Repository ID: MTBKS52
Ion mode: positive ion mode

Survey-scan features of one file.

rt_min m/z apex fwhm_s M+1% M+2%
9.04 187.959 6.6e0 4 - -
9.05 489.112 2.5e1 5 - -
9.05 288.292 1.2e1 3 - -
9.06 370.186 8.1e0 5 - -
9.07 139.994 2.0e1 5 - -
9.07 156.975 1.5e1 5 - -
9.08 790.399 2.9e1 6 - -
9.08 182.985 2.0e1 8 - -
9.09 169.979 1.6e1 5 - -
9.09 163.080 8.1e0 9 - -
9.09 130.011 7.2e0 12 - -
9.09 471.261 6.1e0 5 - -
9.11 488.265 2.3e1 5 - -
9.11 115.965 2.0e1 6 - -
9.12 281.109 2.1e1 5 - -
9.12 100.507 1.9e1 3 - -
9.12 102.091 7.1e0 3 - -
9.13 111.984 2.3e1 18 - -
9.13 113.017 1.2e1 5 - -
9.13 491.103 9.4e0 5 - -
9.13 129.057 8.1e0 5 - -
9.14 389.195 3.1e1 10 - -
9.14 111.522 1.9e1 13 - -
9.14 113.014 1.0e1 5 - -
9.14 826.272 7.7e0 6 - -
9.15 489.107 1.8e1 4 - -
9.15 102.128 7.1e0 3 - -
9.15 223.057 7.1e0 3 - -
9.17 143.963 1.4e1 4 - -
9.18 433.245 2.4e1 7 - -
9.18 826.258 9.1e0 5 - -
9.18 100.510 2.5e1 10 - -
9.18 112.519 1.3e1 8 - -
9.19 117.960 1.5e1 7 - -
9.20 112.964 1.6e1 8 - -
9.21 154.992 2.9e1 14 - -
9.21 122.073 6.1e0 6 - -
9.22 158.005 1.6e1 6 - -
9.22 130.009 7.2e0 4 - -
9.23 486.112 2.7e1 5 - -
9.23 281.110 2.1e1 7 - -
9.23 277.186 1.2e1 4 - -
9.23 142.987 8.8e0 7 - -
9.24 111.519 1.7e1 5 - -
9.24 410.177 1.6e1 7 - -
9.24 426.140 6.1e0 4 - -
9.26 114.971 8.1e0 3 - -
9.26 268.126 7.1e0 4 - -
9.27 486.100 2.8e1 5 - -
9.28 115.968 2.5e1 19 - -
9.29 467.213 1.3e1 2 - -
9.29 114.974 1.1e1 7 - -
9.29 110.524 8.4e0 2 - -
9.29 102.025 6.2e0 5 - -
9.31 147.969 8.1e0 4 - -
9.32 102.092 7.1e0 4 - -
9.34 241.887 2.7e1 4 - -
9.34 143.964 2.0e1 5 - -
9.34 112.962 1.7e1 6 - -
9.34 158.004 1.2e1 5 - -
9.34 165.991 1.1e1 4 - -
9.35 111.987 1.9e1 4 - -
9.36 184.990 2.3e1 9 - -
9.36 275.890 6.6e0 4 - -
9.36 204.972 6.1e0 6 - -
9.36 131.971 6.1e0 3 - -
9.37 169.980 1.8e1 21 - -
9.38 199.993 6.1e0 9 - -
9.39 153.981 7.5e0 7 - -
9.39 154.997 2.4e1 3 - -
9.39 143.960 1.7e1 5 - -
9.39 304.278 1.0e1 5 - -
9.41 115.964 2.1e1 5 - -
9.42 100.510 3.3e1 31 - -
9.42 158.001 1.3e1 5 - -
9.43 171.996 1.2e1 6 - -
9.43 147.976 7.1e0 6 - -
9.43 243.894 6.1e0 3 - -
9.44 274.858 7.1e0 3 - -
9.46 110.020 3.8e1 37 - -
9.47 142.975 7.1e0 4 - -
9.49 303.882 1.3e1 6 - -
9.50 165.987 1.4e1 2 - -
9.50 100.014 8.1e0 9 - -
9.50 172.000 1.4e1 4 - -
9.52 213.895 1.0e1 4 - -
9.55 127.968 6.1e0 4 - -
9.58 139.989 2.3e1 4 - -
9.58 171.996 1.4e1 6 - -
9.59 126.958 7.1e0 7 - -
9.60 169.982 1.6e1 4 - -
9.60 113.018 1.4e1 8 - -
9.60 112.519 1.2e1 4 - -
9.61 184.987 2.1e1 3 - -
9.61 303.889 1.7e1 4 - -
9.63 143.960 2.1e1 6 - -
9.65 111.522 2.0e1 27 - -
9.65 143.967 1.4e1 4 - -
9.66 111.985 2.3e1 4 - -
9.66 113.018 1.4e1 5 - -
9.67 130.007 8.1e0 8 - -
9.68 153.983 8.1e0 5 - -
9.68 275.903 7.1e0 3 - -
9.69 303.890 8.1e0 3 - -
9.70 139.989 2.9e1 4 - -
9.70 156.970 1.3e1 7 - -
9.70 101.008 7.1e0 3 - -
9.71 112.523 1.2e1 5 - -
9.71 274.868 1.0e1 4 - -
9.72 115.970 2.4e1 9 - -
9.72 165.991 1.1e1 7 - -
9.72 275.203 9.1e0 5 - -
9.72 102.092 6.1e0 4 - -
9.73 143.962 1.7e1 9 - -
9.75 117.963 1.0e1 4 - -
9.77 187.959 7.1e0 5 - -
9.77 142.965 7.1e0 4 - -
9.78 115.969 2.7e1 7 - -
9.78 183.085 2.5e1 8 - -
9.78 154.997 2.0e1 5 - -
9.78 140.998 1.5e1 11 - -
9.79 159.969 1.7e1 9 - -
9.79 130.012 7.1e0 3 - -
9.83 154.990 2.6e1 8 - -
9.83 110.020 3.4e1 19 - -
9.83 113.018 1.2e1 16 - -
9.84 156.971 1.2e1 7 - -
9.85 111.522 2.2e1 11 - -
9.85 153.989 9.5e0 6 - -
9.86 112.962 2.3e1 3 - -
9.86 130.016 1.2e1 5 - -
9.87 184.990 2.1e1 7 - -
9.88 171.999 1.2e1 4 - -
9.89 169.981 2.1e1 8 - -
9.89 110.522 1.1e1 4 - -
9.90 125.965 6.1e0 3 - -
9.91 126.960 7.1e0 12 - -
9.92 156.967 8.9e0 3 - -
9.92 140.960 7.1e0 4 - -
9.94 139.996 2.6e1 3 - -
9.94 241.889 2.4e1 7 - -
9.94 416.222 1.2e1 5 - -
9.97 114.971 1.2e1 9 - -
9.98 143.963 2.1e1 5 - -
9.98 154.994 1.8e1 5 - -
9.98 140.994 1.6e1 5 - -
9.99 318.302 1.9e1 4 - -
10.00 111.521 1.8e1 6 - -
10.00 112.519 1.4e1 10 - -
10.00 100.010 7.1e0 3 - -
10.01 241.884 2.3e1 5 - -
10.01 111.984 2.3e1 10 - -
10.01 115.966 1.9e1 11 - -
10.01 158.003 1.5e1 3 - -
10.01 172.000 1.1e1 5 - -
10.03 415.212 2.5e1 3 - -
10.03 110.524 6.1e0 6 - -
10.05 110.019 4.2e1 11 - -
10.05 182.990 1.7e1 5 - -
10.05 100.014 1.0e1 3 - -
10.07 113.017 1.5e1 3 - -
10.10 159.972 1.2e1 8 - -
10.10 138.976 9.1e0 4 - -
10.10 145.964 9.0e0 8 - -
10.11 415.218 2.5e1 8 - -
10.11 135.125 1.1e1 6 - -
10.11 153.991 1.0e1 6 - -
10.12 186.959 4.9e1 11 - -
10.13 143.962 2.4e1 3 - -
10.15 515.332 1.9e1 3 - -
10.16 732.309 1.9e1 8 - -
10.16 346.301 4.8e1 15 - -
10.16 337.241 3.3e1 15 - -
10.16 135.119 2.7e1 8 - -
10.16 446.266 1.2e1 4 - -
10.16 704.850 8.1e0 6 - -
10.17 354.274 3.7e1 8 - -
10.17 366.151 3.4e1 12 - -
10.17 368.149 2.9e1 4 28 -
10.17 145.934 1.2e1 8 - -
10.18 354.281 4.2e1 8 - -
10.18 498.309 2.3e1 3 - -
10.18 112.966 1.4e1 3 - -
10.19 130.970 4.6e1 48 - -
10.19 114.976 9.2e0 3 - -
10.20 699.370 5.1e1 10 - -
10.20 367.652 2.4e1 8 - -
10.21 186.960 4.5e1 4 - -
10.21 700.355 1.9e1 5 - -
10.21 101.510 1.1e1 7 - -
10.21 117.965 7.1e0 4 - -
10.22 110.020 4.1e1 23 - -
10.22 731.306 3.3e1 5 - -
10.22 111.982 1.8e1 10 - -
10.24 366.146 2.3e1 3 - -
10.25 390.328 2.1e1 4 - -
10.25 165.989 8.7e0 5 - -
10.27 153.986 1.3e1 5 - -
10.27 460.274 1.3e1 3 - -
10.27 102.029 8.1e0 4 - -
10.28 477.287 3.9e1 3 - -
10.28 335.261 3.3e1 4 - -
10.29 186.960 5.0e1 5 - -
10.29 261.220 2.0e1 2 - -
10.29 243.216 7.1e0 3 - -
10.30 111.986 1.9e1 5 - -
10.30 102.130 7.1e0 7 - -
10.31 100.512 2.3e1 5 - -
10.31 111.525 1.9e1 5 - -
10.31 117.962 1.1e1 8 - -
10.32 154.996 2.4e1 9 - -
10.33 115.963 2.3e1 6 - -
10.33 521.329 1.4e1 3 - -
10.33 159.961 9.1e0 3 - -
10.33 169.987 1.8e1 3 - -
10.34 660.369 1.5e1 5 - -
10.34 110.521 7.1e0 11 - -
10.35 730.287 4.1e1 4 - -
10.36 112.958 1.7e1 4 - -
10.36 153.981 8.1e0 5 - -
10.38 367.657 1.7e1 6 - -
10.38 181.126 8.6e0 4 - -
10.38 128.954 4.0e1 17 - -
10.38 346.305 2.2e1 3 - -
10.38 140.959 6.1e0 6 - -
10.39 169.981 1.5e1 11 - -
10.39 478.297 7.1e0 6 - -
10.40 661.399 1.1e1 5 - -
10.41 139.990 3.3e1 4 - -
10.42 241.889 2.3e1 7 - -
10.42 660.366 1.9e1 4 - -
10.43 390.328 2.3e1 6 - -
10.43 705.845 2.3e1 8 - -
10.43 568.234 1.4e1 4 - -
10.43 286.125 1.1e1 4 - -
10.44 733.302 2.5e1 4 - -
10.44 571.241 2.1e1 8 - -
10.44 704.841 1.8e1 3 - -
10.44 577.287 1.5e1 6 - -
10.44 365.658 1.0e1 5 - -
10.45 705.333 3.6e1 6 52 -
10.45 285.125 1.3e1 5 - -
10.45 199.985 6.1e0 5 - -
10.46 368.149 4.1e1 5 - -
10.47 568.251 1.0e1 3 - -
10.47 522.273 9.1e0 10 - -
10.47 708.387 8.1e0 5 - -
10.48 262.234 1.3e1 5 - -
10.48 469.141 9.1e0 4 - -
10.48 269.174 8.1e0 3 - -
10.48 229.151 7.1e0 4 - -
10.49 366.148 3.6e1 7 - -
10.49 143.965 1.9e1 10 - -
10.49 258.897 9.1e0 8 - -
10.50 184.987 2.3e1 14 - -
10.50 112.962 1.5e1 3 - -
10.50 113.015 1.2e1 8 - -
10.50 141.000 1.1e1 5 - -
10.51 695.418 3.6e1 6 - -
10.51 111.525 2.0e1 7 - -
10.51 706.843 1.2e1 7 - -
10.52 625.829 6.1e0 6 - -
10.54 159.969 1.1e1 4 - -
10.54 366.651 1.0e1 4 - -
10.54 171.993 9.1e0 6 - -
10.55 286.634 1.6e1 7 - -
10.55 336.271 1.4e1 3 - -
10.55 165.988 1.2e1 5 - -
10.55 333.147 7.1e0 3 - -
10.56 111.521 2.6e1 41 - -
10.56 452.242 2.6e1 3 - -
10.58 140.994 2.1e1 2 - -
10.58 277.610 8.1e0 5 - -
10.59 617.262 2.4e1 5 - -
10.59 124.960 6.1e0 2 - -
10.60 659.380 1.2e1 9 - -
10.60 648.204 7.1e0 5 - -
10.60 201.014 6.1e0 5 - -
10.64 492.280 4.5e1 7 - -
10.64 452.247 2.6e1 4 - -
10.64 111.980 2.2e1 10 - -
10.64 287.131 1.2e1 5 - -
10.65 140.991 2.0e1 4 - -
10.65 242.890 6.1e0 6 - -
10.65 113.017 1.3e1 11 - -
10.66 367.654 1.6e1 4 - -
10.66 696.390 7.1e0 6 - -
10.67 117.963 1.2e1 3 - -
10.67 100.011 8.1e0 4 - -
10.69 111.523 2.2e1 13 - -
10.69 366.155 1.3e1 6 - -
10.70 154.993 2.2e1 11 - -
10.70 595.287 1.1e1 4 - -
10.71 128.955 4.0e1 12 - -
10.71 158.006 1.1e1 5 - -
10.71 240.105 8.1e0 3 - -
10.72 141.000 1.6e1 4 - -
10.73 115.971 2.4e1 5 - -
10.75 731.291 3.3e1 6 - -
10.75 112.958 1.4e1 3 - -
10.76 728.284 1.4e1 4 - -
10.76 367.649 1.2e1 2 - -
10.76 114.017 6.1e0 8 - -
10.77 477.289 4.1e1 4 - -
10.77 699.360 3.7e1 5 - -
10.77 184.990 2.3e1 6 - -
10.78 140.996 8.1e0 3 - -
10.78 101.072 7.8e0 3 - -
10.79 577.282 3.0e1 6 - -
10.80 595.298 2.2e1 4 - -
10.80 113.017 1.9e1 6 - -
10.81 261.227 2.9e1 12 - -
10.81 276.207 6.1e0 3 - -
10.82 141.962 5.0e1 6 - -
10.84 100.015 1.0e1 17 - -
10.85 278.228 4.6e1 4 - -
10.85 182.985 2.5e1 5 - -
10.85 578.282 1.4e1 9 - -
10.85 468.307 9.1e0 2 - -
10.86 278.223 5.0e1 9 - -
10.86 477.294 3.2e1 4 - -
10.87 130.015 7.1e0 2 - -
10.87 477.281 3.8e1 6 - -
10.87 124.968 6.1e0 5 - -
10.88 274.866 6.7e0 3 - -
10.90 595.295 9.1e0 4 - -
10.91 140.999 1.4e1 3 - -
10.91 259.204 1.0e1 4 - -
10.92 130.967 3.5e1 10 - -
10.92 243.880 9.1e0 5 - -
10.92 412.222 8.3e0 4 - -
10.92 101.510 7.1e0 10 - -
10.92 493.277 6.1e0 5 - -
10.94 558.174 3.8e1 10 - -
10.94 559.183 2.8e1 3 - -
10.95 158.004 1.9e1 8 - -
10.95 488.261 1.6e1 5 - -
10.96 100.510 3.5e1 45 - -
10.96 577.290 2.1e1 5 - -
10.97 469.244 3.1e1 8 - -
10.97 281.083 1.0e1 3 - -
10.98 140.994 1.9e1 3 - -
10.98 521.278 9.1e0 5 - -
10.99 171.995 7.6e0 4 - -
10.99 495.336 7.1e0 3 - -
11.00 114.976 1.0e1 4 - -
11.01 300.985 1.1e1 5 - -
11.01 595.275 9.8e0 5 - -
11.02 143.964 2.8e1 10 - -
11.03 111.524 2.2e1 11 - -
11.04 139.989 3.2e1 7 - -
11.04 140.960 1.0e1 6 - -
11.05 527.246 2.6e1 6 - -
11.05 243.890 9.1e0 5 - -
11.07 259.209 1.2e1 6 - -
11.08 982.563 9.1e0 4 - -
11.09 139.985 2.6e1 4 - -
11.09 156.990 1.3e1 5 - -
11.09 110.521 7.1e0 3 - -
11.09 278.222 3.7e1 10 - -
11.09 159.971 1.3e1 7 - -
11.10 580.297 5.1e1 7 - -
11.10 112.518 1.8e1 28 - -
11.12 278.230 3.6e1 6 - -
11.12 561.280 3.1e1 5 - -
11.12 542.330 1.9e1 4 - -
11.12 112.523 1.3e1 8 - -
11.13 158.002 1.4e1 3 - -
11.13 278.632 1.0e1 4 - -
11.13 1024.608 1.0e1 4 - -
11.13 1009.467 6.1e0 5 - -
11.14 632.202 4.5e1 12 - -
11.14 130.970 3.0e1 8 - -
11.14 620.271 1.4e1 5 - -
11.15 240.105 2.5e1 4 - -
11.15 619.264 2.0e1 6 - -
11.15 111.519 2.3e1 5 - -
11.15 165.989 1.0e1 5 - -
11.16 141.958 3.6e1 3 - -
11.16 287.633 1.9e1 7 - -
11.16 154.999 1.7e1 4 - -
11.17 580.287 4.4e1 7 - -
11.17 633.203 4.0e1 4 61 -
11.17 184.989 2.5e1 8 - -
11.17 241.880 2.1e1 5 - -
11.17 100.010 1.4e1 4 - -
11.17 502.323 1.1e1 4 - -
11.17 130.010 1.1e1 6 - -
11.18 111.985 1.5e1 12 - -
11.18 307.200 7.1e0 4 - -
11.19 113.017 2.0e1 5 - -
11.19 143.959 1.8e1 4 - -
11.20 524.282 1.3e1 4 - -
11.20 636.214 1.7e1 4 - -
11.20 568.233 1.6e1 7 - -
11.21 337.276 4.4e1 5 - -
11.21 113.965 4.3e1 5 - -
11.21 182.982 2.4e1 5 - -
11.21 461.186 7.1e0 6 - -
11.22 130.969 3.0e1 10 - -
